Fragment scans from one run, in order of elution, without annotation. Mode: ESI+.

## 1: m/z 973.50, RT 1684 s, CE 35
s (> 20 %): 439.19,457.15,471.88,523.41,602.65,631.42,632.59,635.85,649.52,796.22,812.60,827.15,828.39,911.16,927.99,956.01
m (5–20 %): 350.65,397.11,401.00,435.29,453.22,481.46,617.35,628.97,629.89,647.12,647.79,689.66,696.26,774.20,787.26,842.28,844.30,885.80,902.13,942.24

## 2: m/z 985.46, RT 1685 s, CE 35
s (> 20 %): 839.29,906.01,941.44,942.39
m (5–20 %): 364.24,377.37,557.35,576.80,635.56,658.65,673.27,726.27,734.48,738.67,744.49,747.19,751.57,762.40,778.18,780.31,793.44,807.44,813.38,840.14,852.74,862.82,876.05,923.38,934.74,950.57,953.02,954.36,967.93,968.54,969.79,970.68

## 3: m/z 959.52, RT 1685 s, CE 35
s (> 20 %): 439.28,457.35,615.32,620.88,633.30,634.26,813.12,840.11,912.00,915.39,941.38
m (5–20 %): 305.49,367.36,381.54,442.48,531.11,533.45,546.37,597.27,597.95,632.16,675.70,717.39,732.46,788.36,797.72,827.18,829.22,895.50,899.87,923.25,927.38
w (≤ 5 %): 362.87,541.19,650.92,751.58

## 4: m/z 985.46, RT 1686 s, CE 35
s (> 20 %): 457.33,503.13,615.18,745.21,762.95,773.14,790.47,791.18,809.21,949.18,966.88
m (5–20 %): 307.09,428.73,439.36,447.23,464.91,482.86,485.06,507.27,509.36,632.96,661.23,679.00,727.20,755.28,807.68,821.50,837.45,920.90,931.00,939.49,940.47,941.58,948.13,965.44,967.85

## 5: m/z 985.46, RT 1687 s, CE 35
s (> 20 %): 509.94,557.47,775.39,918.61,932.94,935.61,941.35,942.51,967.64,968.38
m (5–20 %): 319.33,331.31,445.33,480.08,492.42,510.63,512.87,516.58,523.19,540.34,620.44,629.33,644.51,668.84,696.43,736.38,776.35,787.76,794.59,806.56,822.60,823.27,839.63,882.39,895.55,901.63

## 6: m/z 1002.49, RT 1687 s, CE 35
s (> 20 %): 545.84,546.79,547.58,548.50,557.28,624.22,658.83,659.69,677.19,695.64,717.97,807.88,819.40,825.54,826.67,913.89,957.45,958.17,959.09,966.86,970.08
m (5–20 %): 439.09,587.72,605.21,692.08,693.44,736.41,769.52,776.99,801.42,822.01,822.93,854.14,857.61,967.82,980.79

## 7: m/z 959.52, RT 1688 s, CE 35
s (> 20 %): 467.59,598.27,615.47,616.15,633.06,797.11,813.31,814.17,909.45,915.75,942.46
m (5–20 %): 305.39,365.46,398.36,421.29,458.24,473.25,583.45,625.76,634.24,635.20,643.31,659.13,774.44,791.14,794.64,797.83,816.33,893.34,897.61,916.43,922.91,924.84,928.44,941.22,943.08

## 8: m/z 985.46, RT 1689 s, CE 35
s (> 20 %): 446.33,507.49,509.08,510.23,838.04,838.89,940.49,941.40
m (5–20 %): 301.27,331.17,334.11,353.07,417.41,445.32,447.30,471.97,489.22,490.21,491.42,513.12,629.33,676.61,700.43,731.48,776.48,790.18,793.52,805.60,822.97,865.46,899.38,923.31,931.40,935.99,959.52,970.73

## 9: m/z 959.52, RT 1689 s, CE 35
s (> 20 %): 457.77,597.22,598.56,615.37,616.31,621.26,622.10,632.85,633.77,681.46,714.16,727.02,785.69,796.96,797.92,813.02,814.16,855.95,916.48,926.91,936.37,941.99,947.37
m (5–20 %): 324.53,347.11,439.12,458.39,536.53,634.46,673.76,697.53,779.01,826.06,874.06,914.49,915.67

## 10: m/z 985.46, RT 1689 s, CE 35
s (> 20 %): 698.31,716.29,904.55,936.40,942.38,954.52,967.78
m (5–20 %): 300.93,330.91,332.37,379.18,413.36,419.04,429.21,430.05,448.42,460.10,491.74,509.44,510.54,560.37,643.76,644.38,675.44,719.17,732.48,761.52,807.35,824.57,827.59,839.61,849.50,866.39,937.62,943.49,968.71

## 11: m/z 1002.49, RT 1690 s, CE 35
s (> 20 %): 517.23,523.33,547.50,603.17,633.44,659.34,677.14,689.51,695.40,696.49,798.33,825.51,826.62,836.28,877.45,913.54,957.92,958.60,966.85,981.57,983.79
m (5–20 %): 373.16,421.65,588.72,657.59,678.35,694.65,706.52,738.44,742.35,771.52,801.94,861.60,878.65,927.85,984.51

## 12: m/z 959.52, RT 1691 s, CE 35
s (> 20 %): 379.44,422.20,439.37,458.28,597.45,601.42,633.91,680.41,752.18,756.54,784.33,794.93,812.62,813.32,814.15,819.30,841.54,854.42,860.60,866.62,913.45,916.78,928.44,941.85,942.60
m (5–20 %): 324.69,382.27,427.53,480.49,547.33,742.15,753.95,763.41,780.50,803.66,816.27

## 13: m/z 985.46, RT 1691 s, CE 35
s (> 20 %): 508.19,509.20,838.66,940.89,941.52,967.63
m (5–20 %): 327.40,333.01,334.23,416.40,417.23,447.24,459.53,507.33,510.16,607.61,675.45,689.47,735.30,737.23,751.45,776.36,793.36,837.15,839.50,853.47,870.50,872.84,881.57,897.75,904.70,918.59,925.34,935.03,957.17,964.75

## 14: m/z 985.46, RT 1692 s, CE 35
s (> 20 %): 716.97,730.68,912.88,941.67,942.42,945.05,954.22,967.61
m (5–20 %): 417.34,491.26,510.21,607.31,651.83,675.54,709.40,750.17,765.15,768.43,778.13,778.76,780.59,810.26,814.06,825.52,839.67,845.73,863.41,886.73,898.63,900.31,922.34,923.20,950.32,953.32,968.43,985.79

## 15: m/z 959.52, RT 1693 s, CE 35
s (> 20 %): 439.43,457.27,597.39,615.21,633.04,813.32
m (5–20 %): 421.46,579.41,621.08,632.36,651.09,778.84,797.05,812.64
w (≤ 5 %): 796.23

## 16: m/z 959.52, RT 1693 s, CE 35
s (> 20 %): 440.52,458.39,634.04,689.96,766.18,797.57,814.20,862.60,916.43,932.13
m (5–20 %): 398.42,403.50,457.22,469.48,476.23,540.38,545.46,560.68,616.30,622.07,648.34,651.81,697.55,711.09,718.35,724.32,744.90,762.68,798.36,801.57,815.50,879.17,897.12,922.23,933.42,942.07

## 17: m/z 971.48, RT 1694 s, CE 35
s (> 20 %): 459.26,614.39,657.43,663.28,673.77,689.46,715.35,753.42,791.34,793.75,795.30,809.99,882.74,889.52,891.61,927.53,939.56,953.52,956.81,962.76
m (5–20 %): 377.87,381.18,509.26,586.93,591.67,652.37,691.10,818.14,821.19,955.96
w (≤ 5 %): 475.42

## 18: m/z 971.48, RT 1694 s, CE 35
s (> 20 %): 514.57,566.52,634.33,639.42,660.38,671.26,682.54,734.47,735.50,740.46,761.16,763.24,784.19,794.18,799.18,841.47,843.44,849.23,881.49,885.34,886.13,923.84,927.60,928.79,940.49,942.37,950.30,951.63,953.48,954.57
m (5–20 %): 511.57,548.42,690.25,825.20,829.10,883.77

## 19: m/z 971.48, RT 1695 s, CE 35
s (> 20 %): 435.37,475.53,645.04,647.32,650.42,683.23,713.07,786.24,792.25,873.45,885.35,923.40,927.44,928.13,939.63,940.24,953.53,962.48
m (5–20 %): 408.68,412.25,565.24,567.31,575.41,593.56,613.08,632.71,633.70,663.28,841.07,889.42,955.15
w (≤ 5 %): 855.82

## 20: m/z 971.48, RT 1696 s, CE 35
s (> 20 %): 277.43,399.33,557.57,613.60,647.33,669.38,706.63,728.65,749.38,762.34,771.56,786.21,891.38,910.55,926.21,928.39,939.88,954.13
m (5–20 %): 454.48,457.45,501.56,513.33,554.60,590.57,620.36,634.46,792.45,864.75,922.48

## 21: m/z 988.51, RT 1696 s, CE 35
s (> 20 %): 427.48,439.27,567.19,583.48,633.13,645.43,653.27,667.46,677.25,680.18,709.48,758.07,807.97,859.66,866.69,868.51,884.09,890.71,903.56,918.01,944.48,970.14
m (5–20 %): 696.23,851.26,858.63,901.50,925.51

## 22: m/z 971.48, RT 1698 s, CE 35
s (> 20 %): 345.11,455.15,505.22,610.39,673.14,751.40,775.31,809.74,810.86,856.55,871.54,885.65,926.43,927.47,939.52,953.43
m (5–20 %): 365.70,377.37,473.37,489.21,521.77,524.37,598.63,600.71,611.49,627.30,651.46,665.35,682.80,727.25,851.14,882.68,936.41,941.57
w (≤ 5 %): 443.47,617.75

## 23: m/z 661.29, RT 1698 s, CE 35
s (> 20 %): 538.28,629.22
m (5–20 %): 399.32,539.18,597.24
w (≤ 5 %): 643.41

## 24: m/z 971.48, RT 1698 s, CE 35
s (> 20 %): 485.36,604.91,645.92,710.26,776.63,792.41,824.35,865.38,896.53,928.06,928.71,940.49,954.29
m (5–20 %): 522.60,556.99,575.19,577.56,587.79,619.71,635.12,676.30,677.04,724.69,728.04,739.32,764.83,767.86,778.84,780.47,800.16,808.30,848.50,875.04,910.19,922.69,955.02

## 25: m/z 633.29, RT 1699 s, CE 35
s (> 20 %): 510.29,601.24
m (5–20 %): 460.32,478.26
w (≤ 5 %): 589.46

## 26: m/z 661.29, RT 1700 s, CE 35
s (> 20 %): 538.35,539.24,629.19
m (5–20 %): 399.28,597.20,630.24
w (≤ 5 %): 540.22

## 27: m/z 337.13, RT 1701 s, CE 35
s (> 20 %): 215.05,233.07,318.59,319.36
m (5–20 %): 187.16,301.27,320.73
w (≤ 5 %): 293.35

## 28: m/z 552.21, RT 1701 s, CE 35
s (> 20 %): 327.21
m (5–20 %): 295.21,520.24

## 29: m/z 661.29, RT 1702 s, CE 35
s (> 20 %): 538.31,539.20,629.26
m (5–20 %): 399.31,597.25,630.31
w (≤ 5 %): 540.24

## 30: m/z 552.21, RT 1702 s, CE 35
s (> 20 %): 327.18
m (5–20 %): 295.18,520.31

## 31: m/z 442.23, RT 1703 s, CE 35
s (> 20 %): 247.08,248.95,276.01,316.99,351.06,354.05,368.95
m (5–20 %): 176.93,195.18,201.09,230.90,275.29,293.16,294.01,299.18,304.86,332.96,334.96,350.27,368.34,424.34,425.02
w (≤ 5 %): 143.06,281.11

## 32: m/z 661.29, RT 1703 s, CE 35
s (> 20 %): 539.31,540.16,630.26
m (5–20 %): 399.24,400.28,538.29,598.34,629.34

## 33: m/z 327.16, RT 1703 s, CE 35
s (> 20 %): 295.19
m (5–20 %): 133.04,137.04,151.06,163.07,263.19
w (≤ 5 %): 309.33

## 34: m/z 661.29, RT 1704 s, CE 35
s (> 20 %): 538.34,539.20,629.22
m (5–20 %): 399.28,597.21,630.26

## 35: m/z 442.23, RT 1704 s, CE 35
s (> 20 %): 247.05,248.96,276.11,316.97,350.30,351.02,354.11,369.03
m (5–20 %): 176.88,195.13,201.11,219.17,231.18,264.94,275.33,294.12,299.15,304.74,333.02,334.81,368.21,424.07,424.91
w (≤ 5 %): 143.13,145.01,153.13,266.77,292.97,406.97

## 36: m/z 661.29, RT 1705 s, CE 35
s (> 20 %): 539.33,540.13,630.18
m (5–20 %): 399.29,400.30,538.45,598.28

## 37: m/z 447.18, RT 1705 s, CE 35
s (> 20 %): 213.12,214.13,287.17,315.44,316.09,345.33,359.15,389.22
m (5–20 %): 272.13,298.16

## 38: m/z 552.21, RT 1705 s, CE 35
s (> 20 %): 327.19
m (5–20 %): 295.25,520.24

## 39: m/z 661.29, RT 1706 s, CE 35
s (> 20 %): 538.33,539.24,629.17
m (5–20 %): 399.31,597.26,630.25
w (≤ 5 %): 540.19

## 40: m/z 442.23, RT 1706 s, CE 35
s (> 20 %): 247.02,248.93,276.05,316.96,350.85,368.93
m (5–20 %): 176.91,195.20,201.08,231.08,275.21,294.07,299.09,304.99,333.06,334.87,354.16,368.16,424.67
w (≤ 5 %): 142.97,219.10,281.21

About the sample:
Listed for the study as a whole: Medicago truncatula, blank sample
Acquired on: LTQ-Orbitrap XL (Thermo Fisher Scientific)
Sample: tissue: shoot; organism: Medicago truncatula; cultivar: Jemalong A17
Dataset: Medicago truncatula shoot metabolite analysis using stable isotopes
